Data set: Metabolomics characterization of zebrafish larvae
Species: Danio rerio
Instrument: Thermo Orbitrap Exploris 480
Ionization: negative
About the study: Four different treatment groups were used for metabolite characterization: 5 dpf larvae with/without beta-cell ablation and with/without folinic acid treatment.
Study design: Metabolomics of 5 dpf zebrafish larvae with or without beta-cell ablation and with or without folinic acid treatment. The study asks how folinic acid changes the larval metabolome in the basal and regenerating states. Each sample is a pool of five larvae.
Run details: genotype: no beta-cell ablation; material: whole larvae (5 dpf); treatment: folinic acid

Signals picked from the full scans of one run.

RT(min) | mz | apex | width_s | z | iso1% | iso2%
2.25 | 255.103 | 2.1e5 | 7 | - | - | -
2.25 | 359.166 | 2.0e5 | 6 | - | - | -
2.25 | 317.212 | 1.5e5 | 9 | - | - | -
2.25 | 504.177 | 1.1e5 | 5 | - | - | -
2.25 | 132.823 | 1.0e5 | 5 | - | - | -
2.25 | 277.144 | 1.0e5 | 5 | - | - | -
2.25 | 239.165 | 9.9e4 | 8 | - | - | -
2.26 | 356.172 | 6.1e5 | 5 | - | - | -
2.26 | 216.562 | 4.9e5 | 7 | 2 | 23 | -
2.26 | 233.155 | 4.9e5 | 8 | 1 | 15 | -
2.26 | 290.050 | 4.5e5 | 5 | - | - | -
2.26 | 211.134 | 4.2e5 | 8 | - | - | -
2.26 | 279.160 | 3.0e5 | 11 | 1 | 32 | -
2.26 | 241.108 | 2.5e5 | 7 | - | - | -
2.26 | 191.108 | 2.4e5 | 22 | - | - | -
2.26 | 115.004 | 2.2e5 | 5 | - | - | -
2.26 | 132.827 | 2.2e5 | 5 | - | - | -
2.26 | 293.049 | 2.2e5 | 5 | - | - | -
2.26 | 221.082 | 2.2e5 | 7 | - | - | -
2.26 | 149.010 | 2.0e5 | 9 | - | - | -
2.26 | 350.161 | 1.9e5 | 5 | - | - | -
2.26 | 447.064 | 1.8e5 | 7 | - | - | -
2.26 | 129.019 | 1.5e5 | 5 | - | - | -
2.26 | 247.134 | 1.4e5 | 5 | - | - | -
2.26 | 372.166 | 1.3e5 | 9 | - | - | -
2.26 | 399.006 | 1.3e5 | 5 | - | - | -
2.26 | 339.181 | 1.3e5 | 7 | - | - | -
2.26 | 429.250 | 1.1e5 | 12 | - | - | -
2.26 | 201.150 | 7.7e4 | 14 | - | - | -
2.28 | 193.087 | 2.6e5 | 8 | - | - | -
2.28 | 668.401 | 2.5e5 | 4 | - | - | -
2.28 | 282.065 | 1.9e5 | 4 | - | - | -
2.28 | 162.914 | 1.6e5 | 5 | - | - | -
2.28 | 386.177 | 1.2e5 | 7 | - | - | -
2.28 | 213.092 | 1.2e5 | 7 | - | - | -
2.28 | 112.988 | 1.0e5 | 25 | - | - | -
2.28 | 219.103 | 9.0e4 | 4 | - | - | -
2.28 | 315.058 | 8.7e4 | 6 | - | - | -
2.28 | 237.150 | 7.9e4 | 3 | - | - | -
2.29 | 241.056 | 5.1e5 | 9 | - | - | -
